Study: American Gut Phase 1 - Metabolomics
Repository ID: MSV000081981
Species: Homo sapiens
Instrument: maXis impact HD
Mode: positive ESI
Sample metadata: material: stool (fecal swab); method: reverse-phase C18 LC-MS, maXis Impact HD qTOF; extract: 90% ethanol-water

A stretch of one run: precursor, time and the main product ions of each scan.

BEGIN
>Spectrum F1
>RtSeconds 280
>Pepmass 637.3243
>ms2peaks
345.1439 / 100;
180.1028 / 28;
589.3013 / 26;
346.1468 / 20;
637.3287 / 18;
464.2183 / 11;
465.2195 / 11;
590.3011 / 10;
305.1787 / 9;
327.1692 / 7
END

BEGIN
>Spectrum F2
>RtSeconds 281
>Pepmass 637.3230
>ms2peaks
345.1437 / 100;
637.3238 / 15;
589.2989 / 14;
180.1026 / 13;
346.1453 / 12;
465.2234 / 10;
464.2198 / 9;
590.3020 / 7;
347.1497 / 6;
635.4136 / 5
END

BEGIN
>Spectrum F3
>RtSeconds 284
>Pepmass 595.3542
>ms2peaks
180.1014 / 100;
303.1699 / 45;
305.1854 / 25;
595.3502 / 18;
470.2640 / 11;
181.1045 / 11;
304.1715 / 8;
345.1802 / 6;
306.1895 / 4;
124.0749 / 3
END

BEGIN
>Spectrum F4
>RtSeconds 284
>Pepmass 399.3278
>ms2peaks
381.3143 / 100;
399.3324 / 36;
383.3260 / 20;
189.1002 / 15;
261.2180 / 15;
251.1779 / 14;
363.3007 / 12;
215.1817 / 12;
273.2207 / 12;
201.1644 / 12
END

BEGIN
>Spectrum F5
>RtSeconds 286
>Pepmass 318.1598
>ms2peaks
180.1013 / 100;
242.0723 / 31;
181.1084 / 22;
224.0591 / 19;
206.0511 / 16;
240.0539 / 11;
171.1406 / 9;
162.0910 / 9;
134.0972 / 8;
121.0982 / 8
END

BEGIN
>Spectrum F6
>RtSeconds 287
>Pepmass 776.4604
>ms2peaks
180.1014 / 100;
484.2795 / 87;
485.2837 / 37;
359.1952 / 28;
305.1833 / 19;
181.1048 / 10;
303.1673 / 8;
360.1977 / 8;
776.4564 / 7;
486.2786 / 6
END

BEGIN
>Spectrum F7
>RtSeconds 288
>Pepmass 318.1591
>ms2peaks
180.1001 / 100;
171.1370 / 67;
137.0582 / 36;
242.0714 / 33;
224.0576 / 32;
181.1022 / 17;
121.1029 / 15;
126.0949 / 11;
222.0475 / 11;
107.0874 / 10
END

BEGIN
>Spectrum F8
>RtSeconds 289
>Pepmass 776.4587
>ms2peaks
484.2812 / 100;
180.1014 / 89;
359.1960 / 40;
485.2819 / 28;
305.1869 / 10;
360.2068 / 8;
776.4601 / 8;
181.1017 / 5;
303.1768 / 5;
486.2858 / 5
END

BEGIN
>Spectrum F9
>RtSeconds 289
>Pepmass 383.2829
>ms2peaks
171.1375 / 100;
365.2534 / 12;
172.1405 / 11;
366.2549 / 3;
363.3006 / 2
END

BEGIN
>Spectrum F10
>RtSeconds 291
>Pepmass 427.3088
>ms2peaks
171.1377 / 100;
409.2802 / 16;
172.1418 / 10;
410.2817 / 4;
133.0859 / 2
END

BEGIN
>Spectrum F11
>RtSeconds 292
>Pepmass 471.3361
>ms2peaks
171.1376 / 100;
453.3046 / 19;
172.1411 / 11;
454.3118 / 5;
471.3358 / 4;
133.0857 / 3;
89.0600 / 3;
469.2054 / 3
END

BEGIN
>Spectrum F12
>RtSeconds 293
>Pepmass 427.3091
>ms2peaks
171.1376 / 100;
409.2787 / 18;
172.1407 / 13;
410.2820 / 4;
427.3056 / 2
END

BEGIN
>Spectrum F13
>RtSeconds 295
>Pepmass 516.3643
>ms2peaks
171.1375 / 100;
514.3574 / 24;
497.3311 / 20;
172.1405 / 10;
498.3345 / 5;
133.0851 / 4;
89.0590 / 4;
177.1118 / 3
END

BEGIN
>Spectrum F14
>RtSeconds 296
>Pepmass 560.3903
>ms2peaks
171.1375 / 100;
558.3845 / 45;
541.3577 / 22;
172.1412 / 11;
542.3623 / 5;
133.0853 / 5;
89.0600 / 4;
177.1106 / 2;
560.3909 / 2
END

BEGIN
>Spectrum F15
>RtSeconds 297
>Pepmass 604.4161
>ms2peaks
171.1376 / 100;
602.4111 / 53;
585.3846 / 17;
172.1410 / 10;
133.0858 / 7;
89.0594 / 4;
586.3856 / 4;
177.1117 / 3;
604.4175 / 3
END

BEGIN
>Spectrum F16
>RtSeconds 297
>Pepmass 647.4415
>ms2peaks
171.1375 / 100;
647.4399 / 22;
629.4103 / 14;
172.1403 / 9;
133.0853 / 6;
89.0592 / 5;
630.4129 / 5;
177.1111 / 4
END

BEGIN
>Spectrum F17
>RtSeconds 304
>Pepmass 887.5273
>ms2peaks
595.3482 / 100;
430.2676 / 91;
470.2636 / 78;
180.1024 / 68;
305.1861 / 56;
596.3523 / 50;
431.2730 / 47;
345.1804 / 33;
303.1693 / 27;
885.4983 / 26
END

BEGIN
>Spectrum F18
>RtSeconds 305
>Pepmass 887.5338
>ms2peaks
595.3500 / 100;
430.2698 / 99;
180.1016 / 98;
470.2645 / 73;
596.3591 / 49;
431.2724 / 48;
345.1818 / 43;
305.1861 / 38;
885.4998 / 28;
303.1713 / 23
END

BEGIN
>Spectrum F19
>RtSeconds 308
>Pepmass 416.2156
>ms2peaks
119.0855 / 100;
135.0785 / 15;
120.0877 / 14;
397.3143 / 3;
289.2140 / 3;
391.1447 / 3;
381.3102 / 3;
107.0851 / 3;
161.1315 / 2;
341.1953 / 2
END

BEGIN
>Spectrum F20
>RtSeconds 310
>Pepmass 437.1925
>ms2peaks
437.1960 / 100;
187.1478 / 11;
399.2860 / 10;
161.1358 / 10;
399.2695 / 9;
408.1852 / 9;
367.2344 / 8;
151.1165 / 8;
227.2093 / 7;
420.0989 / 7
END

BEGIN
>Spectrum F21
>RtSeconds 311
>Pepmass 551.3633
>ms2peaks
180.1011 / 100;
549.3398 / 37;
305.1841 / 37;
259.1779 / 34;
145.1045 / 20;
147.1172 / 17;
472.2623 / 16;
159.1147 / 14;
473.2280 / 14;
133.1044 / 14
END

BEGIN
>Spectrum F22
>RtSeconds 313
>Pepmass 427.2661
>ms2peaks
285.2409 / 100;
286.2443 / 27;
408.2509 / 13;
254.2442 / 9;
133.0983 / 6;
427.2599 / 6;
365.2148 / 6;
409.2484 / 6;
201.1648 / 4;
425.6804 / 4
END

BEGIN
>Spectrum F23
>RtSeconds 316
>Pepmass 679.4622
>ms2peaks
679.4606 / 100;
677.4263 / 4;
353.1794 / 4;
109.1011 / 3;
143.0999 / 3;
117.0914 / 2;
676.5167 / 2;
293.1821 / 2;
180.1010 / 2;
376.7273 / 2
END

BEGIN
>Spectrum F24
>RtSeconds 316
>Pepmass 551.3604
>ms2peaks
259.1797 / 100;
180.1020 / 73;
136.1110 / 41;
305.1877 / 35;
426.2697 / 15;
260.1826 / 13;
551.3577 / 11;
181.1032 / 10;
134.0939 / 9;
137.1186 / 7
END

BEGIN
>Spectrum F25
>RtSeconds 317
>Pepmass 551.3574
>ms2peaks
259.1803 / 100;
180.1011 / 78;
136.1119 / 40;
305.1857 / 23;
260.1853 / 16;
549.3747 / 15;
306.1923 / 13;
474.2727 / 10;
301.1883 / 10;
181.1067 / 9
END

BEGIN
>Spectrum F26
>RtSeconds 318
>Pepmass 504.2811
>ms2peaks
229.1630 / 100;
427.2325 / 86;
143.0874 / 74;
428.2324 / 61;
501.3009 / 61;
175.1137 / 59;
93.0684 / 57;
133.0988 / 57;
145.1047 / 56;
307.1915 / 54
END

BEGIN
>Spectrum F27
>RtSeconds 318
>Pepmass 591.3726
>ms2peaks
591.3725 / 100;
589.3572 / 35;
255.1570 / 22;
301.1544 / 16;
589.3192 / 16;
557.3322 / 15;
283.1848 / 13;
301.1855 / 13;
133.0985 / 12;
515.2783 / 12
END

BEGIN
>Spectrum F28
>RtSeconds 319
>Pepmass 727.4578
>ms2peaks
415.2808 / 100;
416.2855 / 33;
433.2903 / 24;
357.2791 / 15;
323.2583 / 12;
335.2190 / 11;
725.3314 / 10;
358.2797 / 9;
417.2857 / 7;
434.3013 / 6
END

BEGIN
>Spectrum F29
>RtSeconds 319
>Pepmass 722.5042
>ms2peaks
357.2780 / 100;
358.2799 / 32;
410.3264 / 25;
415.2829 / 21;
375.2872 / 14;
339.2672 / 11;
411.3248 / 7;
359.2828 / 6;
215.1779 / 6;
663.2982 / 6
END

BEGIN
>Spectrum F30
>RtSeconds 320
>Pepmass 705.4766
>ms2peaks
357.2790 / 100;
358.2825 / 30;
375.2906 / 11;
339.2673 / 6;
215.1813 / 4;
359.2844 / 4;
195.1375 / 4;
247.1682 / 3;
261.1858 / 3;
133.1002 / 2
END

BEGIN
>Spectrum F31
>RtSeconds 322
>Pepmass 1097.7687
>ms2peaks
357.2789 / 100;
785.5919 / 36;
358.2823 / 22;
786.5969 / 18;
375.2885 / 9;
339.2669 / 7;
787.5944 / 4;
215.1815 / 3;
247.1687 / 3;
376.2947 / 3
END

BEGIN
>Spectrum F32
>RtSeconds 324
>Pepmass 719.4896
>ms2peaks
357.2769 / 100;
358.2836 / 24;
355.2598 / 14;
375.2897 / 13;
373.2722 / 13;
339.2659 / 8;
356.2631 / 7;
285.1842 / 6;
645.3110 / 6;
225.1600 / 6
END

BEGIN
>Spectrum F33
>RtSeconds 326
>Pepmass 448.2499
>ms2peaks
448.2513 / 100;
132.0114 / 29;
402.2469 / 10;
388.2261 / 9;
419.1720 / 7;
192.0292 / 5;
147.1167 / 5;
177.1619 / 4;
117.0669 / 4;
133.1023 / 4
END

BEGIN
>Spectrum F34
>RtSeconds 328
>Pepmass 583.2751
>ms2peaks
583.2773 / 100;
581.2953 / 90;
523.2533 / 16;
521.2681 / 13;
463.2318 / 6;
580.3372 / 6;
403.2096 / 6;
461.2540 / 6;
171.1348 / 6;
201.1665 / 5
END

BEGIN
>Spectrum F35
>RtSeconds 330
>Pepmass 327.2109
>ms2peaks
327.2098 / 100;
325.2424 / 9;
91.0541 / 8;
185.0242 / 7;
311.2098 / 7;
141.0360 / 6;
109.0983 / 6;
215.1070 / 5;
325.2076 / 5;
113.0361 / 5
END

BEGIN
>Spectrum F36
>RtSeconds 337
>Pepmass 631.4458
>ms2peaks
199.1689 / 100;
631.4435 / 17;
200.1730 / 14;
613.4155 / 12;
89.0590 / 7;
614.4186 / 5;
133.0855 / 5;
177.1105 / 3
END

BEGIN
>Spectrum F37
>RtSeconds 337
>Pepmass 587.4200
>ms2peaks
199.1692 / 100;
569.3888 / 17;
587.4201 / 16;
200.1725 / 15;
89.0593 / 5;
570.3937 / 5;
133.0857 / 4;
177.1114 / 2
END

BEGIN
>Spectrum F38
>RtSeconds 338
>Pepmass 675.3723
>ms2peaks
199.1693 / 100;
200.1721 / 15;
657.4428 / 8;
133.0859 / 8;
89.0591 / 5;
177.1110 / 4;
658.4465 / 3;
299.1978 / 3;
243.1976 / 3;
201.1730 / 2
END

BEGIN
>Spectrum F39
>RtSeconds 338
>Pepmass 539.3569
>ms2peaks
199.1694 / 100;
525.3615 / 17;
200.1721 / 10;
537.2623 / 6;
133.0851 / 6;
87.0438 / 6;
522.3586 / 5;
504.3527 / 5;
89.0596 / 5;
182.0831 / 4
END

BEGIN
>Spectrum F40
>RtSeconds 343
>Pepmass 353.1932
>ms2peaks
353.1928 / 100;
351.2413 / 11;
151.1478 / 10;
293.1679 / 9;
351.2166 / 9;
335.2726 / 8;
161.1370 / 7;
109.1037 / 7;
81.0721 / 7;
211.1747 / 7
END

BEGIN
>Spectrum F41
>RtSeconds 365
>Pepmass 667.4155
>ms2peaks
133.0855 / 100;
89.0590 / 55;
667.4117 / 50;
665.4281 / 40;
177.1091 / 38;
665.7560 / 32;
221.1367 / 29;
291.2308 / 28;
659.7447 / 17;
660.0765 / 16
END

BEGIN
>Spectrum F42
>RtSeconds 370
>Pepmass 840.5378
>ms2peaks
840.5372 / 100;
227.1995 / 6;
836.5856 / 6;
837.5048 / 5;
838.0037 / 5;
228.2035 / 4;
133.0855 / 3;
838.5056 / 2;
639.3539 / 2;
837.5815 / 2
END

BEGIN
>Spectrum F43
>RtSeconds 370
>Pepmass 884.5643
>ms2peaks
884.5641 / 100;
227.1987 / 7;
880.6085 / 6;
228.2041 / 4;
881.5262 / 3;
881.6116 / 3;
882.5388 / 3;
683.3858 / 2;
882.0322 / 2;
89.0600 / 2
END

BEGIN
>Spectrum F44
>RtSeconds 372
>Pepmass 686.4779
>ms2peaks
227.2002 / 100;
228.2038 / 14;
133.0856 / 8;
89.0594 / 6;
686.4789 / 5;
177.1115 / 4;
359.2784 / 2
END

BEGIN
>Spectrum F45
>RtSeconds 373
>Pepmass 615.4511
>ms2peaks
227.2003 / 100;
615.4518 / 19;
597.4203 / 18;
228.2038 / 16;
598.4247 / 6;
133.0852 / 5;
89.0595 / 4;
177.1114 / 3
END

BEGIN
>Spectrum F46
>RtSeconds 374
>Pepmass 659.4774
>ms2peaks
227.2004 / 100;
659.4780 / 19;
228.2035 / 15;
641.4480 / 12;
133.0851 / 6;
89.0595 / 4;
642.4503 / 4;
177.1123 / 3
END

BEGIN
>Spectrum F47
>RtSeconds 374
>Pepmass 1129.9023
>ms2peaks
359.2946 / 100;
753.6032 / 34;
360.2976 / 24;
754.6066 / 21;
341.2842 / 10;
735.5925 / 8;
323.2725 / 5;
755.6083 / 5;
195.1379 / 5;
209.1532 / 4
END

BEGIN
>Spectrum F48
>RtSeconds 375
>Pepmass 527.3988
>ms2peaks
227.2004 / 100;
509.3694 / 17;
228.2037 / 15;
510.3709 / 5;
527.3981 / 5;
133.0853 / 3;
89.0594 / 3
END

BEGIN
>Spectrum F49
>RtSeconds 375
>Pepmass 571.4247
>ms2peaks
227.2005 / 100;
553.3952 / 15;
228.2042 / 15;
571.4257 / 10;
554.3977 / 6;
133.0858 / 4;
89.0595 / 4
END

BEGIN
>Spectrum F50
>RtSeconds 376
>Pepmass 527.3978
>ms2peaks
227.2002 / 100;
509.3684 / 18;
228.2038 / 15;
527.3973 / 6;
510.3708 / 6;
133.0855 / 3;
89.0597 / 3
END

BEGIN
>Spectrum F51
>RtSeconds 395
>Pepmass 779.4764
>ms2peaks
779.4745 / 100;
227.2010 / 14;
776.5255 / 9;
777.5087 / 8;
775.5289 / 8;
485.3580 / 7;
775.4747 / 7;
89.0599 / 5;
228.2016 / 5;
723.3883 / 4
END

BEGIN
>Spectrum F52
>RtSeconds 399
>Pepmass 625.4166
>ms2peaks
622.0291 / 100;
623.0336 / 30;
227.2005 / 16;
540.0057 / 7;
245.9362 / 5;
477.9911 / 4;
247.9330 / 4;
331.9538 / 4;
558.0154 / 3;
393.9679 / 3
END

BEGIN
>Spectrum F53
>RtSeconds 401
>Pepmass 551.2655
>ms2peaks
551.2652 / 100;
227.1996 / 100;
255.2300 / 32;
523.2703 / 18;
228.2036 / 14;
231.2089 / 8;
177.1113 / 7;
133.0840 / 7;
549.3432 / 7;
256.2348 / 6
END

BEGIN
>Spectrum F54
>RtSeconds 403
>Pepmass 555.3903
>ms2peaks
227.2000 / 100;
555.3907 / 15;
228.2035 / 13;
255.2316 / 12;
552.2721 / 9;
553.3350 / 5;
553.2981 / 5;
509.3672 / 4;
133.0851 / 4;
552.8666 / 3
END

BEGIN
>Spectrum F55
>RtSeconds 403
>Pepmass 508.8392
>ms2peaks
227.2007 / 100;
255.2322 / 88;
228.2035 / 15;
256.2319 / 11;
133.0840 / 9;
89.0590 / 8;
507.2945 / 7;
177.1107 / 6;
500.8254 / 6;
500.3188 / 4
END

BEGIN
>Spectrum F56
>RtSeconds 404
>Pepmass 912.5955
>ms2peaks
912.5946 / 100;
255.2314 / 11;
256.2351 / 8;
909.4507 / 7;
908.6409 / 5;
910.4455 / 4;
909.6406 / 3;
683.3749 / 3;
257.2349 / 3;
909.5696 / 2
END

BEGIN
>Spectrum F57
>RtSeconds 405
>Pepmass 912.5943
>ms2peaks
912.5940 / 100;
256.2342 / 8;
255.2295 / 6;
908.6394 / 5;
909.4502 / 3;
683.3798 / 3;
909.6443 / 2;
910.4620 / 2;
257.2378 / 2;
133.0877 / 1
END

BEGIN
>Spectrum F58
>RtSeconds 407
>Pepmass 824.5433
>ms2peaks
824.5433 / 100;
820.5919 / 4;
255.2317 / 4;
256.2355 / 3;
821.5908 / 2;
595.3286 / 2;
257.2366 / 1
END

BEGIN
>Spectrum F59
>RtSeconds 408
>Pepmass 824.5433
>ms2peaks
824.5436 / 100;
255.2318 / 5;
256.2352 / 4;
820.5900 / 4;
595.3290 / 3;
821.5922 / 2
END

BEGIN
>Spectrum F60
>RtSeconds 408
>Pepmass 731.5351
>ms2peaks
255.2319 / 100;
731.5353 / 22;
256.2350 / 17;
713.5059 / 8;
133.0854 / 6;
89.0595 / 5;
714.5101 / 3;
177.1124 / 2
END

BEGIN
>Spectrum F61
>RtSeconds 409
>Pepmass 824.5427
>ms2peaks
824.5439 / 100;
256.2353 / 5;
820.5914 / 4;
255.2305 / 4;
595.3355 / 2;
821.5880 / 2;
257.2377 / 2
END

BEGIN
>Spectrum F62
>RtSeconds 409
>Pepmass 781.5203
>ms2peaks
779.5140 / 100;
781.5211 / 10
END

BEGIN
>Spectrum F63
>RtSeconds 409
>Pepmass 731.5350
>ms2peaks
255.2318 / 100;
731.5358 / 34;
256.2350 / 18;
713.5044 / 12;
133.0859 / 6;
89.0595 / 5;
714.5070 / 4;
177.1120 / 3
END

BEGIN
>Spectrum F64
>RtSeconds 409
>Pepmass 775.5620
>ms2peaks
255.2318 / 100;
775.5617 / 18;
256.2351 / 18;
133.0853 / 8;
89.0594 / 5;
757.5302 / 4;
177.1119 / 3;
257.2396 / 2
END

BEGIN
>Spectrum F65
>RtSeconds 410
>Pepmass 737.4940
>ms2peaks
735.4878 / 100;
737.4944 / 11
END

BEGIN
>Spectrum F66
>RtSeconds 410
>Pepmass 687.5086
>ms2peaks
255.2318 / 100;
687.5087 / 28;
256.2352 / 18;
669.4784 / 13;
133.0854 / 5;
670.4817 / 5;
89.0594 / 4
END

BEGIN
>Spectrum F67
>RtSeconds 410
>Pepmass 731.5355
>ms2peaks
255.2316 / 100;
731.5343 / 23;
256.2348 / 16;
713.5056 / 7;
133.0853 / 7;
89.0594 / 5;
714.5087 / 3;
177.1119 / 2
END

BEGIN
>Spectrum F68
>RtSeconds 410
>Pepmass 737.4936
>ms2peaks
735.4876 / 100;
737.4943 / 10
END

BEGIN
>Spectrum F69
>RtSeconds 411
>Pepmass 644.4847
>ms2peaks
255.2315 / 100;
642.4788 / 37;
256.2351 / 18;
625.4529 / 10;
133.0859 / 4;
89.0592 / 4;
626.4568 / 4;
644.4841 / 3
END

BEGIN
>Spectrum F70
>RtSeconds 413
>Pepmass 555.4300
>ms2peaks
255.2315 / 100;
256.2348 / 18;
537.4000 / 15;
555.4280 / 6;
538.4040 / 6;
133.0854 / 3;
89.0592 / 3
END

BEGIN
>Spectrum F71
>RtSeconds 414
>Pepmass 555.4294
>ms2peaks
255.2317 / 100;
256.2351 / 16;
537.3997 / 15;
555.4296 / 7;
538.4028 / 5;
133.0855 / 4;
89.0599 / 2
END

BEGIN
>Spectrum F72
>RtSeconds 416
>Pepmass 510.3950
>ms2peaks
255.2318 / 100;
142.0259 / 39;
369.3529 / 21;
256.2351 / 17;
493.3722 / 16;
510.4001 / 10;
370.3543 / 6;
494.3743 / 5;
147.1163 / 3;
257.2369 / 2
END

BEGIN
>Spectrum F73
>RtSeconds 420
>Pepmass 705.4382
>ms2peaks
705.4426 / 100;
563.3046 / 86;
547.3091 / 81;
702.4462 / 61;
701.4397 / 30;
703.4554 / 28;
703.4188 / 26;
447.2207 / 21;
647.3805 / 19;
564.3074 / 14
END

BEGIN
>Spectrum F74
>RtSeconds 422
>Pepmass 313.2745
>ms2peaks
313.2753 / 100;
85.1018 / 11;
179.1407 / 11;
298.9564 / 11;
83.0500 / 10;
275.2663 / 10;
293.2824 / 10;
223.1953 / 10;
295.9331 / 9;
125.1292 / 9
END

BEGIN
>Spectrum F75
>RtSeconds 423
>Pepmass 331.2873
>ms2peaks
91.0537 / 100;
313.2712 / 90;
240.2694 / 72;
239.2331 / 66;
199.1342 / 57;
241.2817 / 33;
85.0982 / 31;
240.2455 / 25;
172.0182 / 23;
225.1139 / 23
END

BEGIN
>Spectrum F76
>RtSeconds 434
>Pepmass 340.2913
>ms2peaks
340.2897 / 100;
97.0988 / 26;
81.0665 / 23;
93.0662 / 19;
206.1942 / 18;
121.1007 / 17;
135.1119 / 16;
252.0496 / 15;
125.0969 / 13;
90.0512 / 12
END

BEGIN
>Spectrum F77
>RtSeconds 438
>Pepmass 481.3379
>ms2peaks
283.2625 / 100;
479.3362 / 23;
133.0848 / 21;
284.2676 / 18;
177.1118 / 17;
89.0588 / 8;
285.2680 / 6;
221.1360 / 4;
311.2231 / 4;
165.0901 / 3
END

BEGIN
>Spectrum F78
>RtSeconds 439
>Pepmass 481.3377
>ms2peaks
283.2631 / 100;
284.2658 / 28;
89.0594 / 17;
133.0868 / 17;
177.1117 / 15;
479.3355 / 14;
199.1243 / 9;
285.2711 / 6;
155.0997 / 6;
239.2360 / 6
END

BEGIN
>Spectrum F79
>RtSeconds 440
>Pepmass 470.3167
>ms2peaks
283.2625 / 100;
284.2731 / 15;
470.3184 / 14;
357.2832 / 8;
133.0849 / 8;
239.2352 / 5;
95.0836 / 5;
87.0437 / 4;
307.7331 / 4;
83.0868 / 4
END

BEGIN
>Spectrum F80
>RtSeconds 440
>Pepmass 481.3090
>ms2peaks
481.3072 / 100;
283.2625 / 79;
133.0853 / 18;
284.2664 / 13;
89.0595 / 10;
177.1105 / 9;
239.2351 / 5;
479.3398 / 4;
221.1360 / 3;
155.0993 / 2
END

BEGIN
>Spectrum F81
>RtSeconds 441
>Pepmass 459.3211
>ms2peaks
283.2632 / 100;
133.0847 / 27;
89.0594 / 22;
284.2668 / 16;
177.1124 / 13;
457.3456 / 6;
95.0843 / 5;
239.2329 / 5;
124.0798 / 4;
131.0707 / 4
END

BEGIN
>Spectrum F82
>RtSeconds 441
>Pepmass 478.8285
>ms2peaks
283.2636 / 100;
284.2656 / 24;
89.0588 / 15;
177.1114 / 12;
133.0849 / 12;
285.2675 / 5;
255.2307 / 4;
478.8326 / 4;
476.3919 / 3;
85.1024 / 3
END

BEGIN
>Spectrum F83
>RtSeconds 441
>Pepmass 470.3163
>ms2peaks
283.2644 / 100;
284.2664 / 23;
470.3099 / 15;
239.2366 / 10;
177.1125 / 8;
133.0868 / 8;
89.0585 / 6;
285.2715 / 6;
95.0871 / 5;
210.1156 / 4
END

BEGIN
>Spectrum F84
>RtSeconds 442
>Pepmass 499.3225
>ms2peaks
499.3237 / 100;
283.2623 / 16;
497.3459 / 7;
261.2531 / 3;
199.1699 / 2;
492.3274 / 1;
441.3181 / 1;
134.0891 / 1;
284.2543 / 1;
321.2823 / 1
END

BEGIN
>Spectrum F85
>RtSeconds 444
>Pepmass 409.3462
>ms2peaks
409.3483 / 100;
149.1317 / 28;
121.1023 / 26;
201.1631 / 24;
219.1738 / 15;
313.2511 / 15;
393.3600 / 14;
165.1404 / 13;
215.1769 / 13;
164.1519 / 12
END

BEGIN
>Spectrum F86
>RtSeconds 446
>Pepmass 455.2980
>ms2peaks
455.2935 / 100;
110.0228 / 8;
438.3333 / 8;
396.2316 / 8;
171.1357 / 7;
203.1773 / 7;
205.2008 / 7;
395.7280 / 7;
416.3872 / 7;
205.9484 / 7
END

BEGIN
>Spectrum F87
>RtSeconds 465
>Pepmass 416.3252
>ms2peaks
309.2796 / 100;
151.0749 / 72;
191.1059 / 42;
310.2776 / 30;
119.0844 / 19;
177.0925 / 16;
150.0670 / 14;
192.1082 / 13;
414.3430 / 11;
133.0808 / 11
END

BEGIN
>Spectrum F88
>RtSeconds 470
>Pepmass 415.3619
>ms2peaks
151.0748 / 100;
191.1050 / 27;
152.0781 / 12;
205.1215 / 12;
415.3589 / 11;
125.1311 / 5;
413.3567 / 5;
123.0776 / 4;
177.0932 / 4;
291.2235 / 4
END

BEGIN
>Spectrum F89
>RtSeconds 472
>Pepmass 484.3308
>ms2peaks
311.2928 / 100;
312.2956 / 22;
133.0870 / 18;
482.4012 / 17;
482.3687 / 10;
481.3421 / 10;
89.0612 / 9;
481.2534 / 9;
228.2076 / 8;
109.0978 / 7
END

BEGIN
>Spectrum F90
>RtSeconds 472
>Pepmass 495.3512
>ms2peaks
311.2940 / 100;
133.0854 / 28;
312.2982 / 26;
89.0597 / 22;
177.1107 / 16;
221.1381 / 10;
175.0951 / 4;
313.3010 / 4;
171.1380 / 4;
155.1007 / 4
END

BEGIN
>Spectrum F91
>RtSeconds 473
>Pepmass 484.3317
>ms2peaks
311.2939 / 100;
312.2946 / 23;
133.0846 / 11;
89.0577 / 11;
95.0849 / 9;
267.2735 / 7;
481.2598 / 7;
313.3037 / 6;
481.3442 / 6;
123.1175 / 4
END

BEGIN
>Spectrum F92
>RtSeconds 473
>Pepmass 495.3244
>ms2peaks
311.2945 / 100;
495.3213 / 81;
89.0590 / 21;
133.0856 / 20;
312.2973 / 18;
177.1111 / 15;
221.1384 / 7;
313.2973 / 3;
155.0992 / 3;
134.0873 / 3
END

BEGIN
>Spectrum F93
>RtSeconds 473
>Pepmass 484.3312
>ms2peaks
311.2942 / 100;
312.2962 / 26;
89.0592 / 15;
133.0837 / 9;
95.0839 / 6;
482.3544 / 5;
311.2595 / 4;
351.2071 / 4;
85.0997 / 4;
166.0905 / 4
END

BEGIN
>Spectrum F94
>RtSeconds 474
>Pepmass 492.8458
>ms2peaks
311.2946 / 100;
89.0590 / 26;
133.0843 / 23;
312.2977 / 18;
177.1073 / 6;
297.2754 / 5;
267.2671 / 4;
171.1343 / 4;
188.1013 / 4;
221.1368 / 4
END

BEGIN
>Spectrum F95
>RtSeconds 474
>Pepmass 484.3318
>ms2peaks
311.2941 / 100;
312.2997 / 26;
267.2666 / 12;
89.0585 / 11;
133.0827 / 7;
177.1109 / 6;
188.1018 / 4;
97.0987 / 4;
482.3504 / 4;
464.4089 / 4
END

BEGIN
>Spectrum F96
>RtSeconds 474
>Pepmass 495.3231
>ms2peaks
495.3235 / 100;
311.2935 / 91;
89.0592 / 27;
312.2971 / 21;
133.0844 / 14;
177.1151 / 12;
87.0417 / 5;
109.1010 / 4;
95.0840 / 4;
97.1019 / 4
END

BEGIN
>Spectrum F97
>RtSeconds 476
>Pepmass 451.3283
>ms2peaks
311.2941 / 100;
133.0865 / 30;
89.0588 / 22;
312.2956 / 18;
177.1135 / 14;
171.1390 / 9;
221.1390 / 8;
267.2662 / 7;
97.0999 / 4;
98.9867 / 4
END

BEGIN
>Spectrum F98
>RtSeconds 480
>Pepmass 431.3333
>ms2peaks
311.2942 / 100;
166.0850 / 20;
312.2984 / 18;
120.0792 / 14;
411.4026 / 3;
151.0821 / 2
END

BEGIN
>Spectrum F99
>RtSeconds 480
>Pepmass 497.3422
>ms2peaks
497.3458 / 100;
86.0598 / 3;
495.7854 / 2;
184.0734 / 2;
311.2930 / 2;
135.1013 / 2;
323.2617 / 2;
272.2058 / 2;
115.0790 / 2;
93.0686 / 2
END

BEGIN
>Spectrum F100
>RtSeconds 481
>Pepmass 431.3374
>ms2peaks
311.2953 / 100;
312.2946 / 21;
165.0912 / 19;
120.0820 / 17;
166.0847 / 11;
283.2639 / 7;
163.0772 / 3;
121.0841 / 2;
109.1007 / 2;
185.1302 / 2
END

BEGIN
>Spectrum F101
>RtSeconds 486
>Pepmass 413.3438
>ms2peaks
413.3391 / 100;
397.3459 / 23;
177.1281 / 14;
219.2108 / 12;
257.2430 / 12;
112.8897 / 11;
395.3232 / 11;
119.0833 / 10;
239.2416 / 10;
111.0804 / 10
END

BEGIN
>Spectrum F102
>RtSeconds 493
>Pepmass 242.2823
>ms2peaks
242.2832 / 100;
85.0819 / 5;
123.0803 / 4;
189.9495 / 4;
85.0996 / 4;
232.8866 / 3;
225.1486 / 3
END

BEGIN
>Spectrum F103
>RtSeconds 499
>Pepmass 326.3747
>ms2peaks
326.3759 / 100;
186.2227 / 14;
169.1061 / 5;
223.2064 / 4;
88.0770 / 4;
280.1827 / 3;
309.0312 / 3;
89.0925 / 3;
131.0837 / 3;
242.8550 / 3
END

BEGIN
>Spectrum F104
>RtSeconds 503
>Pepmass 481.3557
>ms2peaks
481.3510 / 100;
153.0482 / 5;
439.2064 / 4;
111.0809 / 4;
103.0391 / 4;
125.0562 / 4;
478.4025 / 4;
201.1597 / 3;
394.2677 / 3;
281.1002 / 3
END

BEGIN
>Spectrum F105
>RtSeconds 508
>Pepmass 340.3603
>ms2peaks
338.3384 / 100;
97.1016 / 54;
135.1193 / 42;
81.0678 / 35;
86.0585 / 33;
338.3121 / 32;
284.3040 / 31;
321.3062 / 30;
212.1964 / 29;
114.0899 / 21
END

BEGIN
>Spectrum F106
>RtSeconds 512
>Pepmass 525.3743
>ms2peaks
525.3784 / 100;
522.3838 / 11;
138.1366 / 11;
199.1679 / 10;
383.3741 / 9;
184.0741 / 9;
506.7439 / 9;
523.4940 / 9;
459.7990 / 8;
509.3889 / 8
END

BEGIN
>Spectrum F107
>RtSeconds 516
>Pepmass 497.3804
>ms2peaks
497.3800 / 100;
160.0760 / 10;
199.1317 / 5;
495.2639 / 4;
494.5827 / 4;
494.5394 / 4;
495.4053 / 4;
435.3233 / 3;
495.5707 / 3;
197.1308 / 3
END

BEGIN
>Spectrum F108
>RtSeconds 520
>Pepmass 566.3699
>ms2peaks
566.3749 / 100;
227.2000 / 28;
282.2822 / 26;
310.3094 / 18;
564.4644 / 13;
228.2019 / 11;
564.4126 / 11;
117.0899 / 10;
255.2369 / 10;
545.4738 / 9
END

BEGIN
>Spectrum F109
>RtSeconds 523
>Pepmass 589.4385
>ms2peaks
227.2004 / 100;
199.1692 / 67;
255.2325 / 61;
171.1390 / 60;
117.0901 / 30;
173.1540 / 15;
175.1301 / 13;
115.1112 / 12;
352.2530 / 11;
587.4174 / 7
END

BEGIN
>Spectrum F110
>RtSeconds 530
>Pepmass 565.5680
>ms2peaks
310.3103 / 100;
282.2792 / 98;
565.5723 / 83;
283.2820 / 35;
299.3049 / 22;
309.3261 / 19;
281.2903 / 19;
311.3116 / 17;
327.3411 / 16;
215.1412 / 8
END

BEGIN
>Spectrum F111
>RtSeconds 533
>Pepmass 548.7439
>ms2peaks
117.0901 / 100;
175.1327 / 43;
311.2967 / 20;
146.1108 / 16;
115.0735 / 14;
349.2595 / 13;
135.0789 / 12;
213.1505 / 11;
206.1378 / 11;
465.3405 / 11
END

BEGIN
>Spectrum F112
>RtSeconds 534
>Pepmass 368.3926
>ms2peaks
144.1435 / 100;
250.1911 / 68;
81.0713 / 64;
314.3528 / 62;
99.1136 / 58;
223.1112 / 58;
111.1137 / 57;
210.1170 / 57;
135.1168 / 53;
195.1202 / 53
END

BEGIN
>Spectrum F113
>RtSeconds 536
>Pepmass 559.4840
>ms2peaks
557.4637 / 100;
233.1748 / 88;
375.3143 / 85;
117.0895 / 78;
329.2525 / 78;
149.1312 / 67;
253.2108 / 62;
351.2651 / 55;
175.1379 / 49;
147.1172 / 48
END

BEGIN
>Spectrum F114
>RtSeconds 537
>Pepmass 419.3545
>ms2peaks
153.0529 / 100;
419.3495 / 54;
154.0544 / 8;
83.0830 / 6;
417.7573 / 5;
301.1262 / 4;
388.8920 / 4;
125.0582 / 4;
208.1181 / 4;
401.2378 / 4
END

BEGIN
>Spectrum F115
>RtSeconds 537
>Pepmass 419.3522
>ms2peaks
153.0531 / 100;
419.3542 / 89;
151.0763 / 7;
155.0627 / 4;
125.0588 / 3;
417.3629 / 3;
410.1327 / 3;
149.0963 / 2;
141.0545 / 2;
198.1372 / 2
END

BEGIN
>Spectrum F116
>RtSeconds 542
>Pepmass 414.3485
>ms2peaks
414.3502 / 100;
151.0744 / 85;
191.1071 / 38;
177.0930 / 14;
412.2987 / 12;
338.2551 / 12;
150.0673 / 11;
129.0711 / 9;
395.3658 / 9;
241.1967 / 8
END

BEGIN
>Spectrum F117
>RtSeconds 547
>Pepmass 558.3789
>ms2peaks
558.3748 / 100;
124.0873 / 17;
537.5085 / 15;
311.3006 / 14;
556.5169 / 13;
228.2074 / 12;
265.2175 / 12;
542.4908 / 12;
227.2001 / 11;
255.2393 / 11
END

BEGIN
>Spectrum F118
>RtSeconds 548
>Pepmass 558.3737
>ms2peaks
558.3735 / 100;
556.5234 / 43;
124.0864 / 36;
299.2562 / 35;
555.4033 / 31;
117.0906 / 30;
537.5038 / 28;
284.2896 / 27;
87.0425 / 26;
542.4876 / 26
END
